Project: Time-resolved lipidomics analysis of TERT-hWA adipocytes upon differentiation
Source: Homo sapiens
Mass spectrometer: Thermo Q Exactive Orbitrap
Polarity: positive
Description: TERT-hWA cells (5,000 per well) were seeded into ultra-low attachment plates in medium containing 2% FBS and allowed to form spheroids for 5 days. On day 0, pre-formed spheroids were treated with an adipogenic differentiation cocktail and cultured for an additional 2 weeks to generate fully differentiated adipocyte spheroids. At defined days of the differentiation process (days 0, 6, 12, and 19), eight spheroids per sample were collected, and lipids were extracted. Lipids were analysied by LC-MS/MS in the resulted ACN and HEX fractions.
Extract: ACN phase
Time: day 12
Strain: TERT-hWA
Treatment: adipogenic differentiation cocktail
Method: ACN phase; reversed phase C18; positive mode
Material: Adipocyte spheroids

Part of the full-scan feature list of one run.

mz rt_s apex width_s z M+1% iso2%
370.3320 138 3.3e4 91 - - -
492.8661 138 2.8e4 27 - - -
376.2850 140 1.4e5 11 - - -
306.8520 140 1.1e5 311 - - -
808.5425 140 9.3e4 11 - - -
542.4269 140 4.7e4 11 - - -
470.8531 140 2.9e4 13 - - -
300.8223 140 2.2e4 64 - - -
400.1679 140 2.1e4 32 - - -
378.3218 143 1.4e5 13 - - -
507.3696 143 1.2e5 11 - - -
573.3043 143 9.6e4 8 - - -
350.2905 143 7.6e4 14 - - -
544.3411 143 6.9e4 13 - - -
498.4008 143 5.3e4 16 - - -
420.2600 143 4.5e4 19 - - -
536.8928 143 2.8e4 24 - - -
485.3568 146 1.5e5 11 - - -
764.5162 146 9.9e4 11 - - -
480.3539 146 7.9e4 150 - - -
318.2642 146 6.0e4 8 - - -
394.2960 146 3.9e4 16 - - -
310.8511 146 3.5e4 142 - - -
334.2953 146 3.5e4 45 - - -
366.2641 146 2.8e4 16 - - -
372.3476 146 2.7e4 35 - - -
308.2072 146 2.3e4 64 - - -
463.3433 148 1.6e5 11 - - -
280.2638 148 1.5e5 13 - - -
720.4904 148 9.5e4 11 - - -
429.3193 148 8.0e4 11 - - -
530.4058 148 7.8e4 11 - - -
454.3745 148 5.3e4 19 - - -
329.2452 148 5.0e4 11 - - -
323.2213 148 3.7e4 35 - - -
296.8629 148 2.3e4 56 - - -
420.8117 148 2.0e4 32 - - -
342.3005 151 8.6e4 142 - - -
418.2957 151 7.9e4 13 - - -
584.4378 151 7.3e4 11 - - -
352.3213 151 4.7e4 11 - - -
448.8401 151 2.4e4 16 - - -
366.8072 151 2.3e4 80 - - -
420.8249 151 2.2e4 35 - - -
419.3170 154 1.7e5 10 - - -
820.6002 154 1.3e5 8 - - -
356.3890 154 6.3e4 19 - - -
336.2904 154 5.9e4 43 - - -
410.3483 154 4.8e4 16 - - -
324.2900 154 3.6e4 27 - - -
273.2247 154 3.3e4 16 - - -
293.2476 154 2.8e4 32 - - -
540.4116 156 1.0e5 10 - - -
376.3426 156 1.0e5 19 - - -
520.3411 156 7.4e4 21 - - -
397.2944 156 6.2e4 10 - - -
340.2486 156 5.2e4 16 - - -
309.2042 156 4.7e4 27 - - -
350.3062 156 2.4e4 56 - - -
385.1786 159 7.4e4 21 - - -
341.2666 159 5.3e4 10 - - -
368.3164 159 4.2e4 19 - - -
285.2427 159 3.7e4 75 - - -
311.2203 159 3.2e4 19 - - -
604.4432 159 2.7e4 11 - - -
368.8099 159 2.4e4 75 - - -
326.2544 159 2.3e4 37 - - -
283.8902 159 2.2e4 45 - - -
323.1906 159 2.0e4 27 - - -
496.3852 161 1.2e5 11 - - -
453.1667 161 4.4e4 13 - - -
504.3065 161 4.0e4 21 - - -
376.2339 161 2.2e4 24 - - -
560.4165 164 2.9e4 13 - - -
276.2618 164 2.8e4 24 - - -
390.2997 164 2.5e4 16 - - -
298.2456 164 2.2e4 16 - - -
272.1495 164 2.1e4 29 - - -
500.7866 164 2.0e4 35 - - -
452.3588 167 1.4e5 13 - - -
374.8394 167 4.2e4 326 - - -
352.2850 167 3.2e4 27 - - -
302.2694 167 2.4e4 11 - - -
332.8403 167 2.3e4 51 - - -
296.2071 167 2.2e4 21 - - -
292.2123 167 1.9e4 24 - - -
561.4159 169 1.3e5 11 - - -
515.3845 169 6.4e4 13 - - -
516.3893 169 4.2e4 16 - - -
405.2643 169 2.1e4 16 - - -
452.3378 172 1.2e5 123 1 28 -
261.2428 172 1.0e5 13 - - -
508.3423 172 5.4e4 11 - - -
472.3642 172 3.7e4 16 - - -
629.3700 172 1.9e4 34 - - -
408.3324 175 1.7e5 13 - - -
492.3644 175 4.9e4 53 - - -
418.3532 175 4.7e4 11 - - -
395.2772 175 4.3e4 11 - - -
504.7846 175 2.1e4 40 - - -
378.3005 177 6.7e4 13 - - -
380.1989 177 5.3e4 32 - - -
315.2320 177 4.8e4 13 - - -
385.1542 177 3.9e4 104 - - -
355.2244 177 3.7e4 11 - - -
436.3638 177 3.7e4 11 - - -
252.0504 177 3.2e4 11 - - -
428.3378 177 3.2e4 13 - - -
384.3112 177 3.2e4 19 - - -
321.2407 177 3.1e4 40 - - -
364.1755 177 2.8e4 93 - - -
385.8733 177 2.1e4 16 - - -
470.3509 180 6.1e4 16 - - -
292.8637 180 5.5e4 509 - - -
446.8265 180 3.2e4 126 - - -
400.3425 180 2.9e4 13 - - -
514.8147 180 2.5e4 48 - - -
272.9448 180 2.2e4 27 - - -
271.2270 180 2.0e4 27 - - -
399.3585 183 1.7e5 11 - - -
372.3476 183 1.5e5 13 - - -
448.3383 183 7.5e4 11 - - -
362.8534 183 4.8e4 227 - - -
420.3327 183 2.4e4 34 - - -
394.2592 183 2.2e4 32 - - -
708.8206 183 2.2e4 27 - - -
336.2386 183 2.1e4 34 - - -
309.2838 183 2.0e4 32 - - -
426.3241 185 8.6e4 16 - - -
352.2469 185 8.1e4 11 - - -
392.3371 185 6.0e4 29 - - -
834.6156 185 4.7e4 16 - - -
498.8276 185 3.8e4 243 - - -
330.2281 185 2.7e4 69 - - -
261.1100 185 2.5e4 91 - - -
340.2846 185 2.4e4 42 - - -
298.2745 185 2.3e4 16 - - -
462.1472 185 2.1e4 32 - - -
515.8925 185 2.0e4 21 - - -
304.8947 188 1.3e5 300 - - -
328.3213 188 1.1e5 67 - - -
428.3743 188 5.4e4 30 - - -
398.3633 188 3.8e4 24 - - -
273.1389 188 3.0e4 128 - - -
311.1470 188 2.5e4 40 - - -
790.5891 191 8.0e4 13 - - -
501.2645 191 7.7e4 8 - - -
401.2327 191 6.0e4 13 - - -
335.2559 191 2.7e4 51 - - -
746.5632 193 1.3e5 11 1 46 -
376.1911 193 1.2e5 11 - - -
360.3627 193 9.4e4 11 - - -
372.8823 193 9.0e4 305 - - -
560.4163 193 8.4e4 11 - - -
394.2962 193 3.1e4 19 - - -
301.9005 193 2.9e4 64 - - -
366.2643 193 2.9e4 21 - - -
399.1781 193 2.7e4 19 - - -
457.2779 193 2.2e4 29 - - -
329.2453 196 1.6e5 8 - - -
320.2797 196 8.8e4 16 - - -
348.3111 196 6.3e4 27 - - -
297.0827 196 4.1e4 11 - - -
446.2901 196 3.6e4 13 - - -
287.1546 196 2.7e4 32 - - -
518.3228 199 1.7e5 16 1 35 -
328.3577 199 1.6e5 187 - - -
280.2485 199 2.5e4 46 - - -
267.1592 199 2.5e4 48 - - -
516.3907 201 1.1e5 11 - - -
609.3408 201 8.4e4 14 - - -
341.2665 201 8.1e4 16 - - -
755.3439 201 6.4e4 14 - - -
671.3305 201 5.5e4 11 - - -
427.2459 201 4.8e4 75 - - -
555.3972 201 4.2e4 19 - - -
314.2328 201 2.9e4 35 - - -
442.8277 201 2.8e4 123 - - -
510.4371 201 2.8e4 27 - - -
323.1902 201 2.3e4 32 - - -
564.8149 201 2.1e4 45 - - -
550.3758 204 1.6e5 11 - - -
450.3219 204 1.2e5 115 1 32 -
687.3571 204 9.8e4 16 - - -
527.3872 204 9.4e4 14 - - -
567.3558 204 9.4e4 14 - - -
544.3377 204 7.5e4 14 - - -
432.3695 204 6.7e4 22 - - -
649.3487 204 4.2e4 11 - - -
344.2800 204 2.4e4 27 - - -
424.8976 207 6.6e4 353 - - -
356.3161 207 5.2e4 27 - - -
409.2930 207 4.5e4 16 - - -
273.2212 207 4.5e4 27 - - -
329.3610 207 4.3e4 117 - - -
276.2172 207 3.2e4 184 - - -
295.9569 207 3.0e4 123 - - -
306.1915 207 2.6e4 72 - - -
430.2653 207 2.4e4 64 - - -
579.9292 207 2.2e4 14 - - -
486.3462 210 1.4e5 11 - - -
636.4242 210 9.2e4 19 1 42 -
531.3167 210 8.8e4 11 - - -
280.0970 210 3.7e4 142 - - -
342.3370 210 3.2e4 75 - - -
272.9448 210 3.0e4 59 - - -
332.2433 210 2.5e4 14 - - -
311.2560 212 1.4e5 59 - - -
472.3639 212 1.2e5 11 - - -
381.2039 212 1.1e5 11 - - -
330.3368 212 9.5e4 11 - - -
254.2481 212 7.3e4 8 - - -
448.3638 212 7.2e4 14 - - -
271.2270 212 1.8e4 24 - - -
390.2492 215 2.5e4 115 - - -
446.8884 215 2.5e4 77 - - -
334.3042 215 2.4e4 24 - - -
538.8003 215 2.3e4 51 - - -
301.2934 215 2.1e4 16 - - -
637.3058 218 1.4e5 8 - - -
422.3846 218 1.2e5 59 1 25 -
377.3262 218 7.0e4 83 - - -
259.2057 218 4.6e4 200 - - -
280.2122 218 3.3e4 155 - - -
313.2363 218 2.7e4 11 - - -
252.0504 218 2.3e4 24 - - -
440.8698 220 9.0e4 284 - - -
539.3199 220 4.5e4 14 - - -
318.1663 220 3.0e4 152 - - -
389.2689 220 2.8e4 11 - - -
422.3481 220 2.4e4 24 - - -
333.3002 223 1.2e5 88 - - -
428.3377 223 1.1e5 11 - - -
380.2798 223 1.1e5 24 - - -
456.2305 223 9.9e4 123 1 30 -
335.2217 223 8.2e4 21 - - -
411.1726 223 5.0e4 161 - - -
420.2573 223 4.4e4 13 - - -
357.2039 223 4.4e4 19 - - -
604.7910 223 2.4e4 19 - - -
285.0638 226 3.1e4 206 - - -
578.3487 228 1.4e5 8 - - -
760.5791 228 1.1e5 16 - - -
272.1495 228 2.9e4 32 - - -
375.0669 228 2.6e4 118 - - -
271.1155 228 2.3e4 59 - - -
614.3330 231 9.1e4 24 - - -
356.3527 231 5.0e4 204 - - -
311.1470 231 2.5e4 24 - - -
436.2624 231 2.4e4 19 - - -
716.5528 234 1.5e5 13 - - -
554.7857 234 2.2e4 13 - - -
524.3756 236 1.1e5 11 - - -
510.3552 236 5.3e4 13 - - -
446.3477 239 1.7e5 8 - - -
509.6990 239 9.4e4 11 - - -
464.3134 239 7.8e4 11 - - -
356.9098 239 7.0e4 302 - - -
384.3112 239 6.3e4 13 - - -
344.3164 239 5.4e4 48 - - -
334.2953 239 3.5e4 128 - - -
336.2383 239 2.9e4 75 - - -
818.7820 239 2.8e4 29 - - -
297.2792 239 2.6e4 35 - - -
326.2687 239 2.4e4 16 - - -
332.9157 239 2.2e4 19 - - -
733.5191 242 1.3e5 11 - - -
425.2671 242 1.2e5 13 - - -
404.2792 242 1.1e5 13 - - -
430.8411 242 6.1e4 254 - - -
508.8575 242 5.8e4 294 - - -
261.2217 242 4.1e4 88 - - -
370.3685 242 3.9e4 43 - - -
408.2600 242 3.9e4 16 - - -
355.2820 242 3.5e4 72 - - -
307.8571 242 3.2e4 254 - - -
514.8764 242 3.1e4 19 - - -
290.8668 244 1.5e5 452 - - -
447.2491 244 9.7e4 8 - - -
480.3536 244 7.0e4 343 - - -
478.4396 244 5.7e4 13 - - -
313.2739 244 5.3e4 423 - - -
275.2373 244 3.4e4 70 - - -
566.8146 244 3.4e4 179 - - -
320.2797 244 3.3e4 11 - - -
688.5212 244 2.7e4 22 - - -
650.4404 247 1.1e5 21 1 40 -
299.2584 247 4.5e4 40 - - -
401.4107 247 2.9e4 83 - - -
369.3844 250 3.3e4 11 - - -
378.3343 250 3.0e4 53 - - -
349.2374 252 2.9e4 29 - - -
486.3588 255 3.5e4 35 - - -
364.2565 255 2.7e4 24 - - -
314.3057 255 2.7e4 29 - - -
358.3319 258 9.2e4 45 - - -
418.8100 258 3.8e4 257 - - -
352.2335 258 3.1e4 171 - - -
399.3948 260 8.1e4 13 - - -
354.3369 260 6.7e4 13 - - -
504.3698 260 5.5e4 11 - - -
346.8806 260 2.8e4 67 - - -
428.3743 260 2.6e4 13 - - -
267.1592 260 2.6e4 27 - - -
371.1015 263 1.1e5 11 - - -
385.3789 263 4.5e4 11 - - -
335.2558 263 2.7e4 19 - - -
644.8327 263 2.6e4 123 - - -
427.3899 266 8.0e4 11 - - -
330.3006 266 6.7e4 24 - - -
332.2434 266 2.7e4 19 - - -
498.2777 266 2.2e4 27 - - -
441.3006 268 9.2e4 24 - - -
406.2445 268 2.9e4 40 - - -
420.2603 271 3.1e4 16 - - -
385.2353 274 9.1e4 88 - - -
391.3419 274 7.0e4 16 - - -
488.3745 274 3.9e4 29 - - -
251.2006 274 3.0e4 80 - - -
604.7912 274 2.7e4 37 - - -
1008.7427 276 8.7e4 11 - - -
425.3056 276 8.4e4 16 - - -
620.7759 276 3.1e4 69 - - -
270.2794 279 1.1e5 85 - - -
546.3547 279 5.0e4 11 - - -
492.8849 279 4.7e4 246 - - -
576.8449 279 4.1e4 168 - - -
392.3739 282 1.7e5 29 1 26 -
347.3159 282 1.0e5 16 - - -
292.2123 282 2.7e4 35 - - -
920.6888 284 1.4e5 11 - - -
482.3251 284 9.9e4 11 - - -
253.2162 284 3.4e4 40 - - -
251.1272 284 2.6e4 35 - - -
634.8030 284 2.6e4 40 - - -
429.4057 287 1.4e5 102 - - -
386.3266 287 1.2e5 11 - - -
364.2568 287 3.7e4 43 - - -
376.2334 287 3.1e4 96 - - -
303.2898 290 1.8e5 13 - - -
384.3477 290 1.7e5 104 - - -
325.2715 290 8.1e4 16 - - -
389.2093 290 7.1e4 11 - - -
436.3671 290 4.0e4 24 - - -
373.0698 290 3.6e4 232 - - -
641.8379 290 2.7e4 48 - - -
563.0697 292 1.6e5 11 - - -
344.2071 292 2.4e4 40 - - -
548.3943 295 1.3e5 11 - - -
510.4371 295 9.0e4 16 - - -
450.3794 295 4.8e4 64 - - -
294.1916 295 2.7e4 75 - - -
533.7186 298 1.7e5 11 3 63 -
791.5608 298 1.4e5 8 2 83 -
430.4093 298 4.5e4 77 - - -
385.3511 298 4.4e4 85 - - -
273.1389 298 3.0e4 80 - - -
432.7988 298 3.0e4 21 - - -
363.2532 300 1.3e5 123 - - -
356.2796 300 1.2e5 126 - - -
519.3772 300 1.1e5 13 - - -
466.4110 300 7.6e4 13 - - -
406.3523 300 5.7e4 97 - - -
560.8727 300 4.0e4 192 - - -
258.1704 300 3.5e4 251 - - -
375.0667 300 3.5e4 83 - - -
267.1585 300 3.4e4 56 - - -
955.4973 300 3.3e4 32 - - -
340.2121 300 3.3e4 40 - - -
326.2540 300 2.8e4 24 - - -
504.3683 303 1.3e5 11 3 78 -
269.0746 303 5.2e4 512 - - -
327.1417 303 3.3e4 35 - - -
252.1808 303 2.5e4 16 - - -
377.2692 306 7.6e4 70 - - -
263.0819 306 6.8e4 1175 - - -
422.3040 306 4.0e4 56 - - -
406.2441 306 2.8e4 24 - - -
426.8420 308 1.2e5 463 - - -
798.5871 308 4.8e4 16 - - -
308.2072 308 3.2e4 131 - - -
285.1311 308 2.9e4 19 - - -
340.3941 311 1.3e5 29 - - -
360.8508 311 5.3e4 367 - - -
906.5734 311 3.7e4 37 - - -
576.8453 311 3.6e4 32 - - -
365.2666 311 3.1e4 51 - - -
385.8735 311 2.9e4 75 - - -
514.8763 311 2.7e4 11 - - -
927.5032 314 6.2e4 43 1 54 -
311.2947 314 3.2e4 48 - - -
317.3053 316 1.4e5 70 1 20 -
362.3632 316 8.5e4 107 - - -
466.3297 316 7.2e4 11 - - -
444.3236 316 6.1e4 61 - - -
272.9446 316 4.1e4 75 - - -
364.3062 316 3.7e4 67 - - -
271.1155 316 3.6e4 99 - - -
379.2823 319 5.1e4 83 - - -
339.2877 319 4.1e4 99 - - -
